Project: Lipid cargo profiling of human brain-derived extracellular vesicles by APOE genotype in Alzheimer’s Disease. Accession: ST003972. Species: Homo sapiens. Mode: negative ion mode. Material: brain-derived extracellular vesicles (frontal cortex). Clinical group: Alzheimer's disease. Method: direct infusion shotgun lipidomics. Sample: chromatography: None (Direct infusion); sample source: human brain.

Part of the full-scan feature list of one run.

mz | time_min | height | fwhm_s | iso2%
778.540 | 0.28 | 7.9e4 | 6 | -
870.624 | 0.28 | 6.0e4 | 4 | -
807.503 | 0.29 | 1.3e5 | 30 | -
900.527 | 0.29 | 8.4e4 | 61 | -
741.527 | 0.29 | 6.1e4 | 4 | -
601.324 | 0.29 | 5.5e4 | 2 | -
823.532 | 0.30 | 1.2e5 | 37 | -
828.578 | 0.30 | 1.1e5 | 8 | -
742.941 | 0.30 | 1.1e5 | 40 | -
886.511 | 0.30 | 9.9e4 | 23 | -
821.518 | 0.30 | 9.0e4 | 41 | -
628.480 | 0.30 | 9.0e4 | 4 | -
822.634 | 0.30 | 8.9e4 | 22 | -
672.460 | 0.30 | 8.6e4 | 8 | -
788.583 | 0.30 | 5.9e4 | 4 | -
762.507 | 0.30 | 9.8e4 | 12 | -
792.938 | 0.30 | 9.7e4 | 47 | -
710.974 | 0.30 | 7.5e4 | 7 | -
835.647 | 0.30 | 7.4e4 | 15 | -
872.532 | 0.30 | 7.2e4 | 16 | -
830.555 | 0.30 | 5.9e4 | 4 | -
561.109 | 0.30 | 5.0e4 | 6 | -
844.535 | 0.31 | 1.7e5 | 43 | -
754.517 | 0.31 | 1.3e5 | 14 | -
740.524 | 0.31 | 9.8e4 | 46 | -
855.506 | 0.31 | 8.2e4 | 5 | -
658.573 | 0.31 | 7.9e4 | 3 | -
842.552 | 0.31 | 7.4e4 | 22 | -
815.529 | 0.31 | 6.6e4 | 12 | -
570.466 | 0.31 | 6.0e4 | 7 | -
875.930 | 0.31 | 5.7e4 | 7 | -
800.509 | 0.32 | 1.4e5 | 45 | -
796.515 | 0.32 | 1.3e5 | 32 | -
847.663 | 0.32 | 1.1e5 | 17 | -
919.676 | 0.32 | 7.9e4 | 17 | -
759.539 | 0.33 | 1.7e5 | 43 | -
776.559 | 0.33 | 1.6e5 | 35 | -
659.948 | 0.33 | 1.4e5 | 25 | -
892.535 | 0.33 | 1.4e5 | 35 | -
740.538 | 0.33 | 7.7e4 | 5 | -
